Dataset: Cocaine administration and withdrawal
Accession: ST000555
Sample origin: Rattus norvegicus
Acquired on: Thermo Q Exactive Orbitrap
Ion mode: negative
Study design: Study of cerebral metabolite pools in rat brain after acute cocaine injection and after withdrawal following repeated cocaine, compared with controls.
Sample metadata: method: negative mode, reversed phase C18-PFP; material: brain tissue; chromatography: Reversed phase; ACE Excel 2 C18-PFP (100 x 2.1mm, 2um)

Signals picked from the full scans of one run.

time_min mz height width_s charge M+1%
6.06 343.3 4.2e4 3 1 30
6.06 517.5 2.9e4 22 - -
6.06 633.8 2.5e4 8 - -
6.06 673.3 2.0e4 6 - -
6.06 507.5 1.9e4 4 - -
6.06 859.8 1.7e4 3 - -
6.06 636.9 1.4e4 5 - -
6.06 606.6 1.2e4 12 1 63
6.06 431.4 9.9e3 5 - -
6.06 682.6 8.9e3 5 - -
6.06 942.3 8.9e3 4 - -
6.06 696.5 8.4e3 6 - -
6.06 777.5 8.3e3 3 - -
6.06 857.8 8.1e3 5 - -
6.06 807.6 7.4e3 3 - -
6.06 683.4 7.2e3 7 - -
6.06 765.6 7.2e3 3 1 62
6.07 434.9 4.0e4 3 - -
6.07 952.3 2.8e4 9 1 66
6.07 714.5 2.7e4 14 - -
6.07 944.0 2.0e4 3 - -
6.07 992.1 1.8e4 5 - -
6.07 899.2 1.6e4 5 - -
6.07 823.9 1.6e4 3 - -
6.07 395.7 1.4e4 3 - -
6.07 682.0 1.2e4 3 - -
6.07 433.2 1.1e4 4 - -
6.07 978.5 1.1e4 5 - -
6.07 961.0 9.3e3 12 - -
6.07 822.2 9.2e3 7 - -
6.07 847.2 8.2e3 8 - -
6.07 752.6 7.5e3 2 - -
6.07 844.1 6.9e3 2 - -
6.07 845.2 6.9e3 3 - -
6.07 349.3 6.6e3 2 - -
6.07 449.5 6.4e3 5 - -
6.07 877.4 3.3e4 14 - -
6.07 798.2 1.9e4 2 1 57
6.07 992.7 1.8e4 3 1 76
6.07 932.4 1.5e4 6 - -
6.07 583.8 1.4e4 4 - -
6.07 730.5 1.3e4 4 - -
6.07 896.0 1.2e4 5 - -
6.07 964.4 1.2e4 12 - -
6.07 989.3 1.1e4 1 - -
6.07 415.5 9.7e3 3 - -
6.07 754.6 9.2e3 3 - -
6.07 835.5 7.0e3 6 - -
6.08 717.6 4.9e4 19 - -
6.08 909.3 4.7e4 6 1 64
6.08 715.6 2.7e4 9 - -
6.08 340.7 2.2e4 2 - -
6.08 980.6 2.1e4 11 - -
6.08 879.3 1.5e4 3 1 88
6.08 957.7 1.3e4 7 - -
6.08 907.5 1.2e4 3 - -
6.08 919.8 1.1e4 6 - -
6.08 865.2 1.1e4 4 - -
6.08 971.0 1.0e4 7 - -
6.08 782.4 7.0e3 6 - -
6.09 945.2 1.6e4 6 - -
6.09 129.0 1.6e4 10 - -
6.09 637.4 1.2e4 1 - -
6.09 724.3 8.4e3 2 - -
6.09 579.4 7.8e3 4 - -
6.10 351.4 4.9e4 5 - -
6.10 878.4 2.0e4 8 1 77
6.10 650.8 1.7e4 3 - -
6.10 459.5 1.7e4 8 - -
6.10 794.5 1.6e4 6 1 56
6.10 790.6 1.6e4 7 - -
6.10 608.7 1.6e4 3 - -
6.10 589.6 1.4e4 3 - -
6.10 917.4 1.2e4 16 - -
6.10 741.5 1.2e4 4 - -
6.10 821.8 1.2e4 5 - -
6.10 341.3 1.1e4 6 - -
6.10 818.9 1.0e4 5 - -
6.10 885.7 9.3e3 3 - -
6.10 899.8 7.8e3 3 - -
6.10 397.9 6.0e3 5 - -
6.10 915.4 4.1e4 10 - -
6.10 800.0 3.1e4 6 - -
6.10 633.8 2.8e4 3 - -
6.10 834.6 1.5e4 10 - -
6.10 610.1 1.5e4 3 - -
6.10 774.6 1.3e4 9 - -
6.10 776.5 1.2e4 6 - -
6.10 971.5 1.0e4 7 - -
6.10 620.0 9.5e3 3 - -
6.10 384.4 8.2e3 3 - -
6.10 780.4 8.0e3 6 - -
6.10 837.6 8.0e3 5 - -
6.10 808.7 7.6e3 4 - -
6.10 251.0 7.4e3 4 - -
6.10 458.3 7.0e3 2 - -
6.10 324.5 6.9e3 5 - -
6.10 565.6 6.6e3 6 - -
6.10 703.6 6.1e3 9 - -
6.11 297.3 2.1e4 3 - -
6.11 792.4 1.9e4 9 - -
6.11 955.4 1.8e4 4 - -
6.11 950.3 1.6e4 8 - -
6.11 284.4 1.5e4 12 - -
6.11 882.9 1.2e4 3 - -
6.11 655.0 1.1e4 7 - -
6.11 812.1 1.1e4 9 - -
6.12 793.5 3.3e4 5 - -
6.12 945.5 2.9e4 3 - -
6.12 352.5 2.8e4 5 - -
6.12 954.2 1.7e4 5 - -
6.12 859.6 1.4e4 5 - -
6.12 861.6 1.4e4 10 - -
6.12 849.4 1.3e4 7 - -
6.12 731.7 1.2e4 8 - -
6.12 582.6 1.1e4 5 - -
6.12 373.3 9.4e3 7 - -
6.12 709.3 8.5e3 5 - -
6.12 474.6 7.1e3 3 - -
6.12 537.6 3.6e4 10 - -
6.12 992.9 1.7e4 4 - -
6.12 791.7 1.7e4 11 - -
6.12 637.0 1.1e4 8 - -
6.12 906.5 1.1e4 10 - -
6.12 848.2 9.3e3 4 - -
6.12 705.6 7.8e3 7 - -
6.12 362.4 7.8e3 4 - -
6.12 581.5 7.2e3 5 - -
6.12 819.5 6.2e3 9 - -
6.13 890.4 4.2e4 9 - -
6.13 897.5 2.3e4 6 1 78
6.13 951.5 2.2e4 7 - -
6.13 949.6 1.6e4 4 1 80
6.13 947.7 1.4e4 4 - -
6.13 688.6 1.4e4 10 - -
6.13 977.5 1.0e4 5 - -
6.13 327.1 9.3e3 3 - -
6.13 983.8 9.0e3 3 - -
6.13 814.2 8.9e3 7 - -
6.13 784.5 8.9e3 4 - -
6.13 998.0 7.7e3 9 - -
6.13 815.1 7.6e3 7 - -
6.14 810.1 2.9e4 8 - -
6.14 956.2 2.1e4 8 - -
6.14 916.4 2.1e4 9 - -
6.14 917.9 2.0e4 8 - -
6.14 988.4 1.5e4 4 - -
6.14 856.6 1.2e4 4 - -
6.14 680.5 1.1e4 15 - -
6.14 986.1 1.0e4 6 - -
6.14 881.5 9.8e3 10 - -
6.14 823.3 9.4e3 9 - -
6.14 631.8 9.4e3 9 - -
6.14 828.4 8.7e3 8 - -
6.14 308.4 7.9e3 4 - -
6.14 770.8 7.9e3 4 - -
6.14 619.3 6.8e3 6 - -
6.14 682.2 6.6e3 8 - -
6.14 777.8 6.2e3 5 - -
6.15 417.2 3.7e4 3 - -
6.15 728.7 1.8e4 4 - -
6.15 920.5 1.6e4 4 - -
6.15 738.5 1.2e4 7 - -
6.15 370.5 1.1e4 6 - -
6.15 672.9 1.1e4 8 - -
6.15 846.3 1.0e4 8 - -
6.15 835.7 9.8e3 9 1 80
6.15 976.2 7.7e3 7 - -
6.15 505.5 7.4e3 4 - -
6.15 928.8 7.3e3 3 - -
6.15 551.5 6.2e3 3 - -
6.15 393.3 5.1e4 3 1 33
6.15 904.4 5.0e4 17 1 60
6.15 378.4 4.7e4 2 - -
6.15 422.8 4.6e4 3 - -
6.15 805.6 3.4e4 4 1 66
6.15 287.2 2.6e4 3 - -
6.15 863.5 2.4e4 3 - -
6.15 423.8 2.1e4 3 - -
6.15 978.0 1.4e4 6 - -
6.15 739.7 1.3e4 4 - -
6.15 867.2 1.2e4 3 - -
6.15 684.4 1.1e4 8 - -
6.15 713.5 1.1e4 2 - -
6.15 868.5 9.7e3 5 - -
6.15 963.9 9.0e3 3 - -
6.15 683.1 8.6e3 4 - -
6.15 671.1 7.2e3 8 - -
6.15 414.6 6.6e3 3 - -
6.16 379.0 4.9e4 4 1 23
6.16 465.4 4.4e4 3 1 26
6.16 947.1 4.0e4 3 - -
6.16 583.5 2.1e4 5 - -
6.16 940.7 1.7e4 7 1 48
6.16 868.0 1.3e4 8 - -
6.16 647.8 1.3e4 8 - -
6.16 959.8 1.2e4 7 - -
6.16 893.4 1.1e4 4 - -
6.16 424.2 9.3e3 3 - -
6.16 312.3 8.8e3 2 - -
6.16 668.8 8.5e3 6 - -
6.16 620.4 8.4e3 6 - -
6.16 596.6 6.5e3 4 - -
6.16 795.8 6.2e3 4 - -
6.17 632.7 3.8e4 16 - -
6.17 938.3 3.3e4 6 - -
6.17 903.4 3.1e4 13 - -
6.17 896.5 3.0e4 7 - -
6.17 698.5 2.1e4 6 - -
6.17 913.6 1.8e4 8 - -
6.17 855.5 1.7e4 8 - -
6.17 844.2 1.2e4 7 - -
6.17 651.7 9.1e3 6 - -
6.17 977.1 8.0e3 3 - -
6.18 800.2 3.7e4 9 1 53
6.18 811.3 1.8e4 3 - -
6.18 912.5 1.7e4 17 - -
6.18 989.4 1.6e4 5 - -
6.18 775.6 1.4e4 6 - -
6.18 982.1 1.4e4 3 - -
6.18 829.6 1.3e4 5 - -
6.18 382.6 1.2e4 2 - -
6.18 822.4 1.2e4 4 - -
6.18 992.5 1.2e4 7 - -
6.18 895.7 1.1e4 3 - -
6.18 680.8 1.1e4 2 - -
6.18 711.6 1.0e4 6 - -
6.18 943.0 9.1e3 6 - -
6.18 700.6 8.1e3 8 - -
6.18 278.3 7.6e3 3 - -
6.18 803.3 6.8e3 10 - -
6.18 460.5 6.6e3 4 - -
6.18 586.4 6.3e3 6 - -
6.18 687.6 3.0e4 10 - -
6.18 89.0 1.8e4 48 - -
6.18 966.5 1.1e4 4 - -
6.18 919.3 1.1e4 8 - -
6.18 553.4 1.1e4 3 1 45
6.18 882.5 1.0e4 6 - -
6.18 739.4 9.0e3 3 - -
6.18 934.3 8.5e3 8 - -
6.18 643.4 6.8e3 5 - -
6.18 799.1 6.6e3 3 - -
6.19 901.2 3.4e4 16 - -
6.19 425.3 1.9e4 3 - -
6.19 369.4 1.7e4 2 - -
6.19 441.3 1.7e4 3 1 34
6.19 928.4 1.5e4 6 - -
6.19 650.8 1.3e4 4 - -
6.19 763.3 1.2e4 4 - -
6.19 884.7 1.1e4 10 - -
6.19 899.9 1.1e4 3 - -
6.19 685.9 1.1e4 3 - -
6.19 995.8 1.0e4 6 1 70
6.19 849.5 8.6e3 3 - -
6.19 985.8 8.3e3 2 - -
6.20 931.3 2.0e4 14 1 54
6.20 891.3 1.7e4 7 - -
6.20 959.2 1.3e4 6 - -
6.20 748.9 9.4e3 2 - -
6.20 667.5 9.3e3 6 - -
6.20 396.4 9.3e3 3 - -
6.20 655.4 8.6e3 6 - -
6.20 855.1 8.1e3 4 - -
6.20 818.0 7.0e3 5 - -
6.20 701.5 6.8e3 11 - -
6.20 744.2 6.3e3 6 - -
6.20 797.2 6.3e3 4 - -
6.21 914.4 4.0e4 4 - -
6.21 911.5 2.9e4 9 - -
6.21 665.6 2.7e4 4 1 41
6.21 715.5 1.8e4 3 - -
6.21 897.8 1.7e4 4 - -
6.21 957.3 1.7e4 6 - -
6.21 883.0 1.6e4 2 - -
6.21 782.8 1.1e4 2 - -
6.21 921.0 9.7e3 5 - -
6.21 610.0 9.4e3 5 - -
6.21 949.4 9.1e3 3 - -
6.21 942.4 8.8e3 4 - -
6.21 721.5 8.7e3 6 - -
6.21 619.7 8.1e3 6 - -
6.21 381.5 6.7e3 4 - -
6.21 840.8 6.6e3 6 - -
6.21 507.4 6.4e3 3 - -
6.21 482.4 6.2e3 8 - -
6.21 372.7 2.8e4 3 1 28
6.21 939.3 2.1e4 9 - -
6.21 968.3 8.2e3 6 - -
6.21 703.6 7.8e3 2 - -
6.21 843.4 7.7e3 4 - -
6.21 656.4 6.3e3 6 - -
6.22 885.6 3.0e4 5 - -
6.22 328.9 2.8e4 3 - -
6.22 649.7 2.3e4 11 - -
6.22 899.4 1.9e4 2 - -
6.22 719.6 1.7e4 5 1 68
6.22 979.9 1.6e4 4 - -
6.22 793.3 1.2e4 4 - -
6.22 970.3 1.2e4 2 - -
6.22 960.4 1.1e4 6 1 62
6.22 653.3 9.9e3 3 1 53
6.22 644.8 9.3e3 3 - -
6.22 862.2 8.8e3 2 - -
6.22 883.5 8.4e3 5 - -
6.22 908.5 7.4e3 5 - -
6.22 851.4 7.2e3 4 - -
6.22 677.5 6.5e3 3 - -
6.23 775.1 3.3e4 5 1 46
6.23 897.0 3.1e4 5 - -
6.23 958.5 3.0e4 3 1 22
6.23 980.8 2.3e4 10 1 69
6.23 951.6 1.7e4 2 - -
6.23 866.8 1.4e4 3 - -
6.23 301.3 1.3e4 2 - -
6.23 778.4 1.3e4 3 1 23
6.23 991.2 1.2e4 3 - -
6.23 987.4 1.2e4 4 - -
6.23 884.2 1.1e4 6 - -
6.23 922.6 1.1e4 9 - -
6.23 973.2 1.1e4 6 - -
6.23 984.9 1.1e4 6 - -
6.23 322.3 1.0e4 2 - -
6.23 845.3 9.8e3 3 - -
6.23 673.4 9.6e3 6 - -
6.23 998.0 8.4e3 5 - -
6.23 814.7 8.3e3 3 - -
6.23 997.4 7.6e3 7 - -
6.23 858.0 7.2e3 3 - -
6.23 750.7 6.5e3 5 - -
6.23 871.4 6.4e3 5 - -
6.23 608.7 6.1e3 3 - -
6.24 305.3 4.2e4 2 1 32
6.24 287.2 3.1e4 3 1 23
6.24 184.9 1.5e4 9 - -
6.24 844.7 1.5e4 5 1 75
6.24 699.5 1.4e4 7 - -
6.24 869.5 1.2e4 1 - -
6.24 783.2 1.1e4 2 - -
6.24 973.8 1.1e4 4 - -
6.24 867.3 9.2e3 4 - -
6.24 962.3 8.3e3 5 - -
6.24 879.7 8.2e3 6 - -
6.24 732.6 7.9e3 4 - -
6.24 859.9 7.9e3 3 - -
6.24 853.2 7.7e3 11 - -
6.24 954.7 7.3e3 3 - -
6.24 838.0 6.4e3 4 - -
6.24 339.5 3.8e4 3 1 37
6.24 998.9 1.0e4 4 1 45
6.24 982.5 7.6e3 4 - -
6.24 754.9 6.5e3 4 - -
6.24 243.1 6.3e3 4 - -
6.26 440.6 3.1e4 5 - -
6.26 334.7 3.0e4 5 - -
6.26 356.7 2.6e4 6 - -
6.26 824.7 1.9e4 3 1 13
6.26 264.7 1.1e4 4 - -
6.26 167.0 1.1e4 9 - -
6.26 189.0 9.9e3 7 1 17
6.27 272.8 2.1e4 6 - -
6.27 506.8 1.7e4 4 - -
6.27 370.7 1.3e4 5 1 17
6.27 612.9 1.2e4 4 - -
6.27 286.8 1.0e4 3 - -
6.27 347.9 9.5e3 4 - -
6.27 590.7 8.3e3 3 - -
6.27 454.5 7.1e3 6 - -
6.27 522.8 6.8e3 2 - -
6.27 498.8 6.7e3 6 - -
6.27 654.9 6.0e3 1 - -
6.28 484.6 2.6e4 5 - -
6.28 250.8 1.8e4 6 - -
6.28 228.9 1.1e4 8 - -
6.28 145.0 9.5e3 7 - -
6.28 436.9 6.6e3 5 - -
6.30 101.0 1.2e4 12 - -
6.32 350.8 6.2e3 5 - -
6.34 267.0 6.1e3 6 - -
6.43 95.0 1.1e4 27 - -
